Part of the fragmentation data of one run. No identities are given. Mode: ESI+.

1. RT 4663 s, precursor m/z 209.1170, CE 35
{167.9890, 42%}
{177.0426, 8%}
{181.0008, 12%}
{194.0066, 100%}

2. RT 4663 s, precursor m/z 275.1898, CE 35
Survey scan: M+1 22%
{145.0158, 87%}
{145.9421, 100%}
{162.9228, 56%}
{164.0294, 67%}
{258.1784, 55%}

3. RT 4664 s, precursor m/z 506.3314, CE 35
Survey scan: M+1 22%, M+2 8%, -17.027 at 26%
{168.8429, 6%}
{171.1873, 5%}
{180.0921, 6%}
{199.1271, 10%}
{221.0002, 11%}
{225.2087, 6%}
{231.1824, 8%}
{237.0861, 15%}
{255.2355, 7%}
{301.2190, 36%}
{302.1796, 37%}
{308.3386, 13%}
{309.3471, 13%}
{311.9489, 5%}
{313.1055, 10%}
{326.1309, 10%}
{326.8883, 17%}
{342.0953, 9%}
{367.6619, 16%}
{397.0777, 7%}
{406.3690, 8%}
{411.0939, 10%}
{412.2045, 5%}
{428.9648, 6%}
{433.9705, 10%}
{437.2955, 9%}
{442.2299, 7%}
{445.0979, 10%}
{447.1905, 13%}
{448.0799, 23%}
{458.0550, 10%}
{470.9584, 51%}
{471.6505, 9%}
{473.1676, 5%}
{488.3528, 100%}
{489.4359, 16%}

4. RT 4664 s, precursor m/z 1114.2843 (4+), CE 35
{595.1055, 18%}
{665.2214, 10%}
{927.4811, 25%}
{1039.2819, 38%}
{1044.3635, 42%}
{1075.8003, 51%}
{1076.7202, 48%}
{1080.5267, 100%}
{1092.3488, 52%}
{1105.6356, 33%}
{1134.0803, 57%}
{1169.6519, 69%}
{1231.0759, 43%}
{1248.5190, 31%}
{1281.3762, 9%}
{1325.8748, 21%}
{1335.9133, 19%}
{1390.8856, 63%}
{1432.4222, 38%}
{1611.0422, 38%}
{1825.7538, 17%}
{1828.3358, 68%}

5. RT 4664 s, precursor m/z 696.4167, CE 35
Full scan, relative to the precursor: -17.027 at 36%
{263.1172, 18%}
{283.0942, 27%}
{295.3369, 23%}
{309.1843, 35%}
{312.8806, 19%}
{314.9883, 14%}
{316.1799, 13%}
{326.7803, 17%}
{337.2960, 35%}
{355.1957, 48%}
{371.0128, 15%}
{390.0545, 33%}
{406.2637, 26%}
{425.1754, 26%}
{432.2917, 21%}
{441.1826, 20%}
{452.4460, 15%}
{453.0621, 32%}
{485.4802, 17%}
{499.4664, 26%}
{515.8102, 50%}
{516.8149, 36%}
{534.5214, 40%}
{553.4574, 14%}
{556.4405, 18%}
{560.6821, 23%}
{570.6806, 14%}
{586.7426, 13%}
{615.3832, 48%}
{638.0104, 15%}
{650.0766, 44%}
{651.6902, 16%}
{661.4657, 50%}
{677.2252, 26%}
{678.5397, 87%}
{679.2646, 100%}

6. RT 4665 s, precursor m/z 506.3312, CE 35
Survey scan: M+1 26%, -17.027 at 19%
{152.0994, 8%}
{157.0668, 10%}
{164.8804, 12%}
{170.8548, 10%}
{179.1522, 8%}
{181.1091, 9%}
{189.8480, 23%}
{202.7760, 25%}
{208.2053, 12%}
{265.2455, 9%}
{292.0609, 13%}
{297.0918, 14%}
{301.0488, 17%}
{302.0975, 82%}
{313.7829, 9%}
{315.1839, 20%}
{324.0780, 10%}
{327.0510, 61%}
{327.8122, 10%}
{358.1170, 18%}
{368.3582, 16%}
{374.3249, 19%}
{397.2460, 17%}
{399.0146, 11%}
{403.7357, 11%}
{411.1371, 10%}
{426.0496, 14%}
{443.1481, 18%}
{446.4630, 14%}
{448.1676, 25%}
{449.4613, 11%}
{461.1919, 22%}
{470.7895, 54%}
{471.4213, 27%}
{488.3964, 100%}
{489.3334, 17%}

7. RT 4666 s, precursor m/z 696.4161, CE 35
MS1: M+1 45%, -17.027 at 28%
{206.9116, 8%}
{247.1774, 14%}
{272.2922, 25%}
{293.3520, 18%}
{314.3464, 21%}
{315.1198, 7%}
{354.9195, 9%}
{381.1151, 14%}
{387.2623, 30%}
{435.1571, 8%}
{450.2176, 16%}
{487.1754, 7%}
{492.3170, 7%}
{493.5430, 12%}
{496.9087, 12%}
{498.9643, 16%}
{516.3526, 100%}
{545.4299, 30%}
{549.4048, 8%}
{550.6760, 12%}
{557.2626, 14%}
{565.4564, 9%}
{566.4160, 33%}
{577.4721, 12%}
{607.6932, 10%}
{608.6656, 26%}
{621.4258, 9%}
{622.1072, 26%}
{636.4810, 35%}
{638.2700, 11%}
{642.4384, 17%}
{655.2203, 27%}
{659.4666, 19%}
{661.3173, 11%}
{678.1053, 44%}
{678.9442, 58%}

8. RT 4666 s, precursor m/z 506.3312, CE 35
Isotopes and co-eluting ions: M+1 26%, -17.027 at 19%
{213.1259, 7%}
{227.1120, 5%}
{263.1727, 18%}
{269.3318, 5%}
{273.0835, 7%}
{279.1854, 25%}
{289.0310, 6%}
{296.3470, 6%}
{301.6815, 5%}
{312.9088, 7%}
{327.2782, 14%}
{328.0734, 14%}
{333.3896, 7%}
{339.0439, 9%}
{345.2225, 9%}
{349.1717, 7%}
{377.2740, 8%}
{382.0752, 5%}
{385.3006, 17%}
{389.2263, 5%}
{394.2744, 8%}
{409.4626, 6%}
{423.2411, 5%}
{433.5204, 7%}
{435.2459, 6%}
{440.1324, 6%}
{441.8664, 12%}
{445.2264, 13%}
{449.2338, 21%}
{459.5459, 7%}
{465.5153, 6%}
{472.4190, 10%}
{475.4780, 7%}
{488.3679, 6%}
{489.2773, 100%}
{489.9472, 6%}

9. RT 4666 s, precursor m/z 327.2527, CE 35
{128.9973, 3%}
{143.0208, 4%}
{174.8845, 7%}
{213.0544, 4%}
{217.1510, 9%}
{227.0919, 4%}
{235.2195, 18%}
{249.2654, 8%}
{250.9156, 39%}
{253.0397, 3%}
{281.0439, 6%}
{291.2598, 4%}
{309.1924, 100%}

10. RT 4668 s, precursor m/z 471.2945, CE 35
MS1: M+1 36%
{217.1868, 23%}
{217.8977, 6%}
{219.1696, 3%}
{227.1387, 3%}
{233.2699, 4%}
{235.1693, 20%}
{237.1726, 4%}
{241.1737, 5%}
{259.1741, 6%}
{263.2255, 4%}
{265.2129, 5%}
{271.3187, 3%}
{275.0857, 4%}
{277.1895, 3%}
{283.2558, 6%}
{289.2098, 3%}
{293.2785, 10%}
{305.3215, 4%}
{307.1952, 6%}
{309.3316, 100%}
{315.2256, 5%}
{325.2704, 15%}
{327.2699, 4%}
{343.1968, 12%}
{347.2587, 3%}
{361.3332, 6%}
{373.3200, 3%}
{375.0895, 3%}
{379.3548, 5%}
{393.2853, 4%}
{399.1432, 5%}
{405.2537, 4%}
{417.3688, 43%}
{430.0835, 15%}
{435.3014, 24%}
{453.3457, 41%}

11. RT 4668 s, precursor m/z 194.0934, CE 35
{101.9974, 4%}
{116.0369, 12%}
{129.9394, 7%}
{130.9590, 9%}
{132.1137, 5%}
{132.9990, 42%}
{134.0605, 18%}
{143.9692, 16%}
{146.9155, 36%}
{150.9829, 4%}
{160.9947, 28%}
{162.0872, 35%}
{163.0318, 98%}
{164.9632, 68%}
{175.1429, 4%}
{177.0426, 6%}
{179.0306, 100%}

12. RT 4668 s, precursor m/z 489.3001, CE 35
{147.0023, 11%}
{215.1438, 11%}
{221.1287, 12%}
{233.2281, 13%}
{251.1068, 16%}
{269.1077, 4%}
{289.2271, 6%}
{307.2844, 5%}
{325.3043, 100%}
{471.2943, 39%}

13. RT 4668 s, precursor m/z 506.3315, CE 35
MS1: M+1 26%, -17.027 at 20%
{173.1236, 3%}
{210.9113, 4%}
{217.2236, 8%}
{219.1019, 6%}
{278.1332, 7%}
{293.2010, 4%}
{298.1874, 4%}
{298.8544, 6%}
{303.3364, 9%}
{307.2540, 8%}
{309.1993, 6%}
{331.3316, 8%}
{333.2933, 4%}
{337.1476, 6%}
{339.3280, 4%}
{347.3961, 9%}
{349.2471, 16%}
{355.1226, 5%}
{367.0751, 10%}
{373.3571, 8%}
{379.1020, 3%}
{393.0522, 5%}
{394.9742, 4%}
{433.6997, 5%}
{445.1068, 8%}
{447.2727, 18%}
{449.4154, 20%}
{461.3689, 15%}
{471.2807, 12%}
{472.2541, 7%}
{475.1723, 16%}
{479.8195, 3%}
{489.3758, 100%}
{490.1964, 17%}
{491.1314, 3%}

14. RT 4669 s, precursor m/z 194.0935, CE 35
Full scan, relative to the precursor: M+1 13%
{102.0476, 3%}
{116.0634, 11%}
{118.9512, 3%}
{129.9165, 7%}
{131.0247, 8%}
{131.9742, 4%}
{133.0204, 44%}
{134.0454, 17%}
{144.0977, 14%}
{146.9779, 34%}
{161.0137, 25%}
{162.0251, 33%}
{163.0319, 97%}
{164.9720, 65%}
{177.1809, 6%}
{178.9834, 100%}

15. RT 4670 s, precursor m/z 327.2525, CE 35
{129.0107, 4%}
{142.9832, 3%}
{174.9503, 6%}
{209.0751, 4%}
{213.1025, 6%}
{217.1793, 11%}
{227.1346, 4%}
{235.1391, 24%}
{249.1055, 5%}
{250.9267, 33%}
{252.8967, 3%}
{291.1974, 3%}
{309.2171, 100%}

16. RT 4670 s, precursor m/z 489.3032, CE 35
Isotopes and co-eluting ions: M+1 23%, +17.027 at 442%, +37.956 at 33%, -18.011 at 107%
{147.0242, 5%}
{215.1882, 12%}
{221.1045, 6%}
{233.1715, 7%}
{251.2446, 20%}
{269.0826, 5%}
{289.3363, 13%}
{307.2947, 6%}
{325.2387, 100%}
{453.4317, 3%}
{471.2337, 31%}

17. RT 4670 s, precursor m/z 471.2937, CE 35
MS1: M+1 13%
{147.1499, 3%}
{171.1536, 3%}
{175.1197, 4%}
{215.2235, 8%}
{217.1578, 18%}
{217.9912, 3%}
{233.2001, 10%}
{235.1767, 20%}
{245.2192, 3%}
{247.0521, 4%}
{259.2155, 6%}
{271.1577, 5%}
{277.1161, 7%}
{279.2206, 3%}
{281.2919, 4%}
{283.2339, 8%}
{289.3371, 5%}
{297.1522, 3%}
{301.3241, 5%}
{307.2516, 5%}
{309.2305, 100%}
{319.1958, 6%}
{325.1661, 13%}
{337.2964, 5%}
{343.3065, 13%}
{349.0590, 3%}
{351.3017, 5%}
{361.4099, 9%}
{379.2369, 8%}
{399.1627, 6%}
{417.2340, 28%}
{430.1763, 12%}
{435.3523, 34%}
{452.7961, 14%}
{453.4022, 39%}

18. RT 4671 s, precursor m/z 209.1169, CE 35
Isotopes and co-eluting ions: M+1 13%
{120.9974, 3%}
{122.0546, 5%}
{150.0920, 8%}
{163.0351, 5%}
{167.9839, 44%}
{169.0653, 100%}
{178.0701, 20%}
{179.0842, 9%}
{181.0051, 15%}
{182.0190, 58%}
{193.0799, 4%}
{194.1675, 11%}
{195.0476, 74%}

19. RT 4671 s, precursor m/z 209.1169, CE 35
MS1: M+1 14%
{121.9825, 3%}
{150.0809, 5%}
{162.9932, 3%}
{168.0172, 35%}
{169.0269, 100%}
{178.0847, 16%}
{179.1457, 8%}
{180.9736, 13%}
{182.0346, 46%}
{193.1814, 4%}
{194.1193, 7%}
{195.0479, 67%}

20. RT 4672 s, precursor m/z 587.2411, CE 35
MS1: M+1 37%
{405.2123, 20%}
{527.2786, 8%}
{551.2125, 10%}
{569.2513, 100%}
{571.6122, 8%}
{572.3143, 75%}
{573.2703, 13%}

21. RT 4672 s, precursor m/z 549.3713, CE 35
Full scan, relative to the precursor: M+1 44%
{163.0928, 3%}
{177.1982, 5%}
{251.2724, 6%}
{257.1337, 18%}
{275.2772, 100%}
{281.1224, 4%}
{287.0275, 8%}
{292.8119, 4%}
{301.1890, 62%}
{309.1722, 5%}
{311.6762, 5%}
{359.2453, 7%}
{369.0802, 5%}
{370.3325, 11%}
{405.3133, 4%}
{419.2977, 4%}
{463.0632, 15%}
{466.3012, 7%}
{473.3436, 6%}
{477.5475, 5%}
{480.2516, 3%}
{482.1479, 3%}
{489.5299, 12%}
{491.4586, 6%}
{503.0798, 5%}
{505.1887, 18%}
{512.4398, 6%}
{513.6235, 10%}
{514.4999, 5%}
{517.2842, 11%}
{521.0910, 6%}
{531.1968, 65%}
{532.2216, 9%}

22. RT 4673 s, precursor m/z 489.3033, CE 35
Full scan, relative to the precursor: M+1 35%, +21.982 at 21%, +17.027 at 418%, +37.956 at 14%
{144.8403, 8%}
{152.0926, 3%}
{166.8781, 5%}
{215.1143, 17%}
{216.0464, 12%}
{222.1614, 19%}
{230.1971, 3%}
{233.9577, 7%}
{236.9536, 3%}
{252.1804, 18%}
{262.0088, 3%}
{265.2918, 7%}
{279.1074, 5%}
{307.1150, 11%}
{307.9950, 7%}
{325.2444, 41%}
{326.2586, 74%}
{330.2441, 4%}
{354.2522, 3%}
{360.0560, 6%}
{365.1554, 22%}
{374.3536, 5%}
{391.0376, 5%}
{399.0713, 4%}
{411.1547, 3%}
{427.1205, 7%}
{432.3648, 6%}
{445.8702, 4%}
{462.3892, 9%}
{464.4887, 5%}
{472.3595, 100%}
{473.2813, 14%}
{476.3799, 5%}

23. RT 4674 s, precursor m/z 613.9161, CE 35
{351.9969, 6%}
{352.9929, 100%}
{595.3268, 4%}

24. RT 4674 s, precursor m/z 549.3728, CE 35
{162.9522, 7%}
{194.9478, 4%}
{252.1989, 3%}
{275.2067, 100%}
{296.0911, 7%}
{301.1369, 30%}
{377.1867, 3%}
{395.0593, 7%}
{410.1985, 4%}
{421.4822, 3%}
{451.1722, 4%}
{461.2363, 3%}
{463.0291, 15%}
{489.3978, 5%}
{491.4960, 11%}
{503.4229, 5%}
{505.3036, 3%}
{513.7487, 8%}
{517.3425, 9%}
{531.2585, 15%}

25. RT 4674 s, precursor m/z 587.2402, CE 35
{405.1807, 16%}
{514.4264, 4%}
{527.4252, 5%}
{551.2112, 13%}
{569.2545, 100%}
{572.2515, 73%}
{573.2252, 9%}

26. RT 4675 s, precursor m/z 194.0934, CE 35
{103.0373, 3%}
{117.0330, 10%}
{131.0075, 9%}
{131.9729, 10%}
{133.0082, 21%}
{134.0062, 42%}
{135.0921, 17%}
{138.0420, 12%}
{144.9869, 17%}
{146.8986, 8%}
{148.0347, 31%}
{152.0018, 5%}
{161.0177, 3%}
{162.0277, 32%}
{162.9792, 45%}
{164.0339, 100%}
{164.9896, 13%}
{166.0446, 66%}
{177.0753, 9%}
{178.0534, 6%}
{178.9826, 12%}
{180.0159, 100%}

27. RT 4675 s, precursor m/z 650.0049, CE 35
{235.2635, 16%}
{252.8477, 10%}
{271.2127, 94%}
{307.0467, 12%}
{308.1127, 17%}
{309.1873, 22%}
{352.9365, 10%}
{375.1412, 12%}
{387.0521, 23%}
{393.0106, 13%}
{421.2265, 12%}
{435.3024, 13%}
{443.2609, 12%}
{445.3505, 15%}
{447.4590, 11%}
{451.1320, 9%}
{463.3788, 13%}
{473.3149, 30%}
{475.1567, 15%}
{477.3479, 13%}
{499.0079, 12%}
{499.7661, 15%}
{503.5016, 13%}
{543.4206, 16%}
{545.3167, 14%}
{575.4808, 22%}
{576.4714, 25%}
{589.2728, 19%}
{590.4517, 10%}
{591.4752, 11%}
{599.9373, 15%}
{603.2991, 27%}
{613.3357, 32%}
{614.4858, 17%}
{631.5149, 100%}
{632.4658, 22%}

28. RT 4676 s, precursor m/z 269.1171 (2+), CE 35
{95.1188, 5%}
{123.0162, 11%}
{124.9208, 6%}
{136.9601, 4%}
{154.9100, 5%}
{159.0695, 8%}
{161.1323, 6%}
{163.2314, 4%}
{169.0482, 8%}
{177.3447, 4%}
{182.0873, 8%}
{185.0345, 5%}
{191.0132, 10%}
{197.0817, 5%}
{209.0189, 26%}
{210.9761, 10%}
{213.2764, 12%}
{223.2242, 11%}
{225.1125, 5%}
{227.1782, 22%}
{228.1036, 4%}
{233.1538, 8%}
{237.2327, 8%}
{239.0309, 5%}
{240.4208, 5%}
{241.2122, 16%}
{251.1995, 100%}
{253.2863, 8%}
{254.1740, 14%}
{260.1347, 10%}
{261.4369, 23%}

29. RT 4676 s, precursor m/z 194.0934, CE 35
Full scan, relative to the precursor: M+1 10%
{116.9581, 11%}
{131.0428, 10%}
{132.0191, 9%}
{133.0502, 16%}
{133.9897, 46%}
{135.0571, 17%}
{138.0208, 10%}
{145.0554, 15%}
{146.9889, 8%}
{148.0525, 34%}
{152.0406, 6%}
{160.9555, 5%}
{162.0294, 35%}
{163.0526, 43%}
{163.9841, 95%}
{165.0077, 20%}
{166.0012, 67%}
{176.0431, 4%}
{177.0489, 4%}
{178.0718, 8%}
{179.2152, 21%}
{180.0506, 100%}

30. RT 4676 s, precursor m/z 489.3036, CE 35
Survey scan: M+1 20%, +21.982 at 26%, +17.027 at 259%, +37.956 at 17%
{147.0476, 5%}
{148.1084, 10%}
{159.1219, 4%}
{160.0311, 6%}
{171.1796, 3%}
{194.8628, 4%}
{195.9319, 6%}
{208.9040, 5%}
{215.0793, 29%}
{216.0757, 20%}
{221.0844, 7%}
{224.1948, 3%}
{236.2595, 9%}
{251.0587, 11%}
{252.2206, 16%}
{253.2006, 12%}
{270.1800, 7%}
{289.2465, 9%}
{290.1530, 12%}
{292.1182, 4%}
{308.1625, 27%}
{309.2087, 4%}
{323.1570, 3%}
{325.2805, 44%}
{326.3026, 100%}
{328.2380, 3%}
{341.3556, 10%}
{356.2177, 5%}
{414.8272, 13%}
{430.4747, 4%}
{437.2165, 6%}
{444.1812, 8%}
{454.2913, 3%}
{465.0427, 3%}
{472.2933, 88%}
{473.2306, 14%}

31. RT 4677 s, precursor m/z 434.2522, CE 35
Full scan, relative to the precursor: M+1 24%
{149.1347, 9%}
{168.9180, 8%}
{203.8283, 8%}
{206.9205, 7%}
{214.8647, 15%}
{234.9646, 8%}
{236.9231, 9%}
{242.2288, 15%}
{247.1724, 6%}
{251.2136, 6%}
{266.1599, 10%}
{270.9924, 39%}
{272.1138, 56%}
{274.7933, 26%}
{276.2559, 15%}
{285.1339, 11%}
{294.0438, 8%}
{301.2871, 6%}
{305.8971, 25%}
{307.1804, 6%}
{329.8684, 10%}
{335.4024, 11%}
{344.9532, 6%}
{345.9052, 14%}
{346.7097, 17%}
{354.9444, 8%}
{356.8815, 9%}
{362.3978, 8%}
{388.3461, 11%}
{395.4093, 7%}
{400.3195, 6%}
{402.9403, 10%}
{406.0942, 6%}
{416.2258, 100%}
{417.1487, 57%}
{425.2581, 26%}

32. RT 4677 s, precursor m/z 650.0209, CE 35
{194.0450, 22%}
{225.7392, 10%}
{229.1354, 11%}
{271.2239, 96%}
{309.7336, 10%}
{319.1655, 9%}
{341.2363, 15%}
{373.3323, 11%}
{375.8494, 14%}
{393.1302, 10%}
{417.1608, 10%}
{420.9636, 11%}
{435.0341, 35%}
{451.6528, 9%}
{469.3081, 13%}
{475.1234, 11%}
{486.9755, 28%}
{519.0690, 18%}
{543.0458, 16%}
{547.5115, 22%}
{551.1005, 19%}
{563.2258, 21%}
{569.2430, 14%}
{570.4005, 11%}
{574.3117, 14%}
{575.4395, 47%}
{583.6501, 12%}
{587.4271, 25%}
{589.6010, 30%}
{590.9228, 15%}
{595.7678, 14%}
{603.4107, 19%}
{615.4981, 11%}
{631.4341, 100%}
{632.2224, 38%}
{632.8289, 9%}

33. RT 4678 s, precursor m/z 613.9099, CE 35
{353.0682, 100%}
{354.1356, 5%}
{594.9017, 3%}

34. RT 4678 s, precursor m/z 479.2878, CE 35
{337.2709, 100%}
{461.2613, 6%}

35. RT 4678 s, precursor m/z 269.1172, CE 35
{94.9238, 7%}
{96.8688, 6%}
{107.0340, 6%}
{109.0331, 8%}
{113.0072, 4%}
{121.0755, 5%}
{136.8989, 3%}
{150.9460, 8%}
{153.0144, 5%}
{167.1933, 9%}
{170.8934, 6%}
{179.9585, 9%}
{180.9359, 4%}
{183.2304, 6%}
{185.2124, 9%}
{190.1963, 3%}
{191.2097, 16%}
{195.2236, 4%}
{196.9581, 8%}
{199.2354, 9%}
{204.9793, 3%}
{209.1760, 5%}
{211.2591, 8%}
{212.8478, 8%}
{213.8705, 6%}
{215.2243, 5%}
{223.1373, 16%}
{225.1543, 20%}
{227.1671, 19%}
{233.0056, 12%}
{239.1648, 18%}
{241.1017, 17%}
{251.1719, 100%}
{252.2172, 4%}
{252.8565, 6%}
{262.2442, 10%}

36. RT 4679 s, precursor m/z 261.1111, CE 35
{193.0380, 4%}
{205.0163, 100%}
{242.9911, 3%}

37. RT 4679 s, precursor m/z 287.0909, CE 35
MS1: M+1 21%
{202.1378, 6%}
{203.0270, 100%}

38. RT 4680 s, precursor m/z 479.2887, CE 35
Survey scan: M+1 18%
{337.2723, 100%}
{461.2699, 5%}

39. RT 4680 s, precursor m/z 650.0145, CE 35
{248.8915, 22%}
{271.0906, 100%}
{312.8806, 14%}
{325.1931, 16%}
{327.1201, 11%}
{335.3472, 24%}
{361.3151, 21%}
{387.2053, 12%}
{399.4545, 16%}
{403.1772, 12%}
{413.1492, 17%}
{422.3937, 25%}
{429.2911, 11%}
{435.3868, 27%}
{453.4558, 12%}
{469.2268, 21%}
{487.3446, 38%}
{501.5131, 14%}
{503.4222, 12%}
{517.5175, 18%}
{519.2689, 32%}
{553.5499, 11%}
{557.2244, 16%}
{558.4659, 12%}
{573.5410, 16%}
{574.3478, 12%}
{587.0064, 13%}
{589.5028, 11%}
{590.4882, 13%}
{591.2767, 25%}
{592.2700, 17%}
{593.2365, 19%}
{612.7349, 16%}
{613.4603, 18%}
{631.0610, 55%}
{631.8466, 61%}

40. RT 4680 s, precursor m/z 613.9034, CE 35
{351.2128, 4%}
{352.1509, 4%}
{353.0948, 100%}
{354.0496, 7%}
{483.5435, 3%}
{553.3848, 4%}

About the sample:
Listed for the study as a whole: Petroselinum crispum, blank sample
Mass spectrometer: LTQ-FT (Thermo Fisher Scientific)
Sample: cultivar: Paramount; organism: Petroselinum crispum; treatment: greenhouse grown, 15N labeled; tissue: shoot
Title: LC-MS analysis of parsley
